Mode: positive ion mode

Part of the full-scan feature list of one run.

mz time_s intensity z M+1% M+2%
339.273 941 3.2e1 - - -
730.577 941 3.1e1 - - -
575.542 942 7.0e1 - - -
391.291 942 6.8e1 - - -
557.474 942 6.8e1 - - -
476.423 942 6.1e1 - - -
676.681 942 5.3e1 - - -
419.337 942 5.1e1 - - -
469.457 942 4.1e1 - - -
660.495 942 4.0e1 - - -
556.462 942 1.1e2 - - -
622.628 942 9.4e1 - - -
620.615 942 8.8e1 - - -
423.357 942 8.0e1 - - -
642.569 942 7.6e1 - - -
516.452 942 6.6e1 - - -
435.373 942 6.2e1 - - -
505.458 942 6.2e1 - - -
644.507 942 5.6e1 - - -
707.511 942 4.8e1 - - -
575.420 942 4.2e1 - - -
692.705 942 3.8e1 - - -
351.270 942 3.6e1 - - -
595.496 942 3.2e1 - - -
645.618 942 3.0e1 - - -
509.488 943 9.2e1 - - -
593.581 943 6.2e1 - - -
475.404 943 6.1e1 - - -
605.582 943 5.4e1 - - -
513.423 943 5.1e1 - - -
652.674 943 5.0e1 - - -
425.380 943 4.8e1 - - -
619.599 943 4.5e1 - - -
519.464 943 6.9e1 - - -
633.605 943 5.0e1 - - -
678.252 943 3.6e1 - - -
465.412 944 8.0e1 - - -
380.328 944 7.3e1 - - -
644.618 944 6.4e1 - - -
142.992 944 5.4e1 - - -
174.962 944 3.8e1 - - -
504.455 944 9.2e1 - - -
455.395 944 8.9e1 - - -
547.505 944 7.7e1 - - -
648.647 944 7.6e1 - - -
450.410 944 6.5e1 - - -
591.581 944 5.9e1 - - -
471.366 944 5.0e1 - - -
514.436 944 4.2e1 - - -
569.591 944 3.9e1 - - -
393.325 944 3.9e1 - - -
426.402 944 3.7e1 - - -
368.314 944 3.7e1 - - -
751.532 944 3.5e1 - - -
760.575 944 3.3e1 - - -
747.577 944 3.1e1 - - -
708.508 944 3.1e1 - - -
367.326 944 3.0e1 - - -
143.963 945 1.1e2 - - -
335.279 945 8.1e1 - - -
607.595 945 6.1e1 - - -
603.559 945 6.1e1 - - -
626.556 945 6.0e1 - - -
448.383 945 5.8e1 - - -
429.323 945 5.1e1 - - -
460.370 945 4.2e1 - - -
610.199 945 3.4e1 - - -
339.347 945 3.3e1 - - -
702.546 945 9.0e1 1 62 -
484.491 945 8.6e1 - - -
636.645 945 6.9e1 - - -
502.429 945 6.6e1 - - -
397.348 945 4.7e1 - - -
702.702 945 3.4e1 - - -
602.561 946 9.5e1 - - -
644.607 946 6.8e1 - - -
437.385 946 6.5e1 - - -
415.312 946 4.3e1 - - -
688.518 946 3.9e1 - - -
682.613 946 3.2e1 - - -
618.598 946 1.0e2 - - -
632.618 946 7.5e1 - - -
366.325 946 7.4e1 - - -
624.634 946 7.1e1 - - -
553.562 946 6.9e1 - - -
646.622 946 6.7e1 - - -
490.439 946 6.6e1 - - -
589.552 946 6.4e1 - - -
408.368 946 5.7e1 - - -
674.670 946 5.2e1 - - -
456.457 946 4.8e1 - - -
544.486 947 9.0e1 - - -
543.460 947 6.9e1 - - -
479.437 947 6.8e1 - - -
610.629 947 6.7e1 - - -
470.474 947 6.5e1 - - -
555.579 947 4.4e1 - - -
398.365 947 3.6e1 - - -
158.968 947 3.5e1 - - -
647.626 947 5.9e1 - - -
631.595 947 4.8e1 - - -
688.665 947 4.2e1 - - -
368.318 947 3.6e1 - - -
140.998 948 8.4e1 - - -
469.452 948 5.9e1 - - -
582.606 948 5.4e1 - - -
142.994 948 5.2e1 - - -
649.644 948 4.2e1 - - -
686.209 948 3.1e1 - - -
606.602 948 1.1e2 - - -
521.487 948 1.0e2 - - -
561.520 948 8.3e1 - - -
587.512 948 7.6e1 - - -
499.402 948 6.7e1 - - -
286.906 948 4.9e1 - - -
672.651 948 4.4e1 - - -
241.887 948 4.4e1 - - -
457.356 948 4.3e1 - - -
674.486 948 3.9e1 - - -
431.330 948 3.6e1 - - -
791.596 948 3.5e1 - - -
392.320 948 3.4e1 - - -
523.505 949 1.1e2 - - -
537.523 949 1.1e2 - - -
438.389 949 1.1e2 - - -
498.505 949 1.0e2 - - -
632.608 949 8.8e1 - - -
579.559 949 8.7e1 - - -
495.467 949 8.7e1 - - -
477.416 949 8.0e1 - - -
646.630 949 7.8e1 - - -
533.479 949 7.3e1 - - -
391.295 949 7.3e1 - - -
447.363 949 6.9e1 - - -
284.917 949 6.2e1 - - -
690.682 949 5.6e1 - - -
525.412 949 5.5e1 - - -
394.347 949 5.4e1 - - -
672.641 949 4.9e1 - - -
638.561 949 4.2e1 - - -
494.817 949 3.6e1 - - -
675.648 949 3.5e1 - - -
689.544 949 3.4e1 - - -
535.503 949 1.1e2 - - -
656.561 949 9.2e1 - - -
746.575 949 7.9e1 - - -
591.569 949 7.8e1 - - -
459.354 949 7.2e1 - - -
579.570 949 7.2e1 - - -
425.372 949 6.7e1 - - -
593.589 949 6.2e1 - - -
568.465 949 5.1e1 - - -
514.445 949 5.0e1 - - -
426.411 949 4.5e1 - - -
686.647 949 4.4e1 - - -
684.214 949 3.8e1 - - -
245.884 949 3.7e1 - - -
556.584 949 3.5e1 - - -
195.126 949 3.0e1 - - -
610.188 949 3.0e1 - - -
702.544 950 9.9e1 - - -
519.469 950 9.7e1 - - -
575.536 950 8.8e1 - - -
493.457 950 8.1e1 - - -
357.261 950 8.1e1 - - -
380.329 950 7.5e1 - - -
610.635 950 7.5e1 - - -
483.383 950 4.0e1 - - -
140.962 950 3.5e1 - - -
532.490 950 1.1e2 - - -
558.501 950 1.0e2 - - -
634.633 950 1.0e2 - - -
410.930 950 8.3e1 - - -
662.657 950 7.2e1 1 56 -
291.257 950 6.3e1 - - -
469.363 950 6.1e1 - - -
541.441 950 5.8e1 - - -
434.370 950 5.1e1 - - -
336.293 950 4.4e1 - - -
351.273 950 4.0e1 - - -
486.504 950 3.3e1 - - -
406.347 950 3.1e1 - - -
141.960 951 1.2e2 - - -
604.584 951 1.1e2 - - -
397.221 951 1.0e2 - - -
589.542 951 7.9e1 - - -
630.595 951 7.9e1 - - -
513.425 951 7.7e1 - - -
626.566 951 7.3e1 - - -
451.392 951 7.1e1 - - -
628.592 951 5.9e1 - - -
442.431 951 5.1e1 - - -
678.683 951 5.1e1 - - -
714.590 951 5.0e1 - - -
790.604 951 5.0e1 - - -
834.631 951 4.2e1 - - -
431.337 951 4.1e1 - - -
744.581 951 3.6e1 - - -
584.506 951 1.1e2 - - -
507.472 951 9.1e1 - - -
463.398 951 7.7e1 - - -
409.361 951 6.0e1 - - -
672.531 951 5.7e1 - - -
674.671 951 5.0e1 - - -
513.527 951 4.7e1 - - -
313.241 951 4.7e1 - - -
249.188 951 4.4e1 - - -
217.110 951 4.0e1 - - -
517.440 952 8.4e1 - - -
599.514 952 8.0e1 - - -
670.588 952 7.2e1 - - -
393.223 952 6.7e1 - - -
637.637 952 6.6e1 - - -
703.557 952 6.1e1 - - -
453.414 952 6.0e1 - - -
621.611 952 5.7e1 - - -
499.507 952 4.6e1 - - -
619.460 952 3.8e1 - - -
537.514 952 1.1e2 - - -
498.409 952 1.1e2 - - -
186.982 952 9.8e1 - - -
539.539 952 8.8e1 - - -
511.496 952 8.7e1 - - -
363.282 952 8.4e1 - - -
596.620 952 8.1e1 - - -
628.575 952 8.0e1 - - -
516.449 952 8.0e1 - - -
491.428 952 7.1e1 - - -
501.416 952 6.9e1 - - -
460.379 952 5.6e1 - - -
397.347 952 5.1e1 - - -
652.678 952 4.5e1 - - -
398.218 952 4.2e1 - - -
241.889 952 3.9e1 - - -
500.519 952 3.6e1 - - -
428.422 952 3.5e1 - - -
102.094 952 3.3e1 - - -
485.391 953 1.1e2 - - -
525.524 953 9.8e1 - - -
648.642 953 8.4e1 - - -
475.401 953 7.2e1 - - -
439.395 953 7.0e1 - - -
481.452 953 6.7e1 - - -
409.355 953 5.9e1 - - -
623.619 953 5.6e1 - - -
539.423 953 4.2e1 - - -
398.374 953 3.8e1 - - -
774.598 953 3.3e1 - - -
547.392 953 3.1e1 - - -
438.394 953 1.1e2 - - -
357.267 953 1.0e2 - - -
518.478 953 1.0e2 - - -
620.622 953 9.5e1 - - -
553.553 953 8.2e1 - - -
660.648 953 7.5e1 - - -
635.633 953 5.6e1 - - -
423.362 954 1.0e2 - - -
519.459 954 9.2e1 - - -
610.622 954 7.6e1 - - -
603.570 954 5.9e1 - - -
349.295 954 4.4e1 - - -
639.645 954 3.9e1 - - -
384.355 954 3.8e1 - - -
494.813 954 3.0e1 - - -
565.549 954 1.0e2 - - -
465.411 954 8.6e1 - - -
450.401 954 7.9e1 - - -
453.401 954 7.6e1 - - -
464.416 954 7.1e1 - - -
503.433 954 7.1e1 - - -
624.655 954 6.8e1 - - -
273.169 954 5.9e1 - - -
419.329 954 5.3e1 - - -
149.024 954 4.9e1 - - -
407.341 954 4.7e1 - - -
354.296 954 4.5e1 - - -
748.576 954 3.5e1 - - -
537.524 955 1.1e2 - - -
642.563 955 8.2e1 - - -
616.472 955 7.8e1 - - -
650.659 955 7.5e1 - - -
644.625 955 6.9e1 - - -
540.447 955 6.3e1 - - -
790.599 955 5.3e1 - - -
686.550 955 5.0e1 - - -
661.518 955 3.8e1 - - -
713.641 955 3.4e1 - - -
579.560 955 9.6e1 - - -
616.579 955 9.4e1 - - -
636.648 955 8.6e1 - - -
539.531 955 8.5e1 - - -
363.266 955 8.1e1 - - -
467.421 955 7.7e1 - - -
475.394 955 7.4e1 - - -
243.887 955 6.2e1 - - -
429.317 955 5.9e1 - - -
581.592 955 5.8e1 - - -
444.348 955 3.9e1 - - -
395.342 955 3.2e1 - - -
715.200 955 3.0e1 - - -
517.432 956 8.1e1 - - -
464.420 956 8.1e1 - - -
479.431 956 7.4e1 - - -
223.989 956 7.1e1 - - -
541.451 956 6.6e1 - - -
291.257 956 5.8e1 - - -
655.564 956 3.9e1 - - -
158.965 956 3.7e1 - - -
393.324 956 3.5e1 - - -
530.464 956 1.0e2 - - -
478.434 956 9.1e1 - - -
532.490 956 8.7e1 - - -
511.502 956 8.1e1 - - -
447.370 956 7.6e1 - - -
437.379 956 7.3e1 - - -
501.410 956 6.3e1 - - -
394.350 956 5.6e1 - - -
698.624 956 4.9e1 - - -
747.571 956 4.4e1 - - -
352.310 956 4.1e1 - - -
598.522 957 8.3e1 - - -
443.345 957 7.8e1 - - -
463.405 957 7.0e1 - - -
502.419 957 6.6e1 - - -
617.594 957 6.3e1 - - -
425.379 957 6.2e1 - - -
640.575 957 5.2e1 - - -
368.312 957 5.1e1 - - -
707.501 957 4.4e1 - - -
730.571 957 4.1e1 - - -
402.296 957 3.8e1 - - -
112.091 957 3.0e1 - - -
606.598 957 1.2e2 - - -
586.533 957 1.0e2 - - -
558.506 957 9.1e1 - - -
490.434 957 8.2e1 - - -
561.522 957 7.6e1 - - -
433.352 957 6.9e1 - - -
408.366 957 6.8e1 - - -
439.392 957 6.1e1 - - -
448.378 957 5.9e1 - - -
701.599 957 4.9e1 - - -
714.575 957 4.1e1 - - -
674.495 957 4.0e1 - - -
688.533 957 4.0e1 - - -
485.494 957 3.7e1 - - -
351.270 957 3.5e1 - - -
513.535 957 3.5e1 - - -
382.334 957 3.4e1 - - -
436.389 958 8.0e1 - - -
507.469 958 8.0e1 - - -
391.290 958 7.7e1 - - -
569.493 958 7.0e1 - - -
638.661 958 5.8e1 - - -
457.356 958 5.5e1 - - -
583.487 958 5.2e1 - - -
644.499 958 4.5e1 - - -
834.611 958 4.3e1 - - -
678.258 958 3.9e1 - - -
241.887 958 3.3e1 - - -
702.551 958 1.1e2 - - -
535.503 958 1.0e2 - - -
509.482 958 9.7e1 - - -
577.546 958 8.4e1 - - -
559.486 958 8.3e1 - - -
568.471 958 6.8e1 - - -
411.363 958 6.7e1 - - -
470.468 958 6.5e1 - - -
415.307 958 5.1e1 - - -
514.538 958 3.6e1 - - -
740.642 958 3.5e1 - - -
389.281 958 3.4e1 - - -
395.350 958 3.2e1 - - -
487.384 959 1.0e2 - - -
492.450 959 9.7e1 - - -
223.992 959 8.0e1 - - -
533.485 959 7.9e1 - - -
586.443 959 5.4e1 - - -
554.464 959 5.4e1 - - -
514.432 959 4.3e1 - - -
760.579 959 3.9e1 - - -
804.617 959 3.2e1 - - -
602.569 959 1.2e2 - - -
519.470 959 9.2e1 - - -
648.637 959 8.0e1 - - -
585.506 959 7.1e1 - - -
462.405 959 6.9e1 - - -
515.425 959 6.6e1 - - -
243.889 959 5.6e1 - - -
502.438 959 5.6e1 - - -
398.377 959 4.4e1 - - -
594.597 960 1.1e2 - - -
551.537 960 1.0e2 - - -
518.468 960 9.2e1 - - -
461.377 960 7.1e1 - - -
489.414 960 6.4e1 - - -
500.409 960 5.7e1 - - -
674.658 960 5.5e1 - - -
610.529 960 4.3e1 - - -
431.337 960 3.8e1 - - -
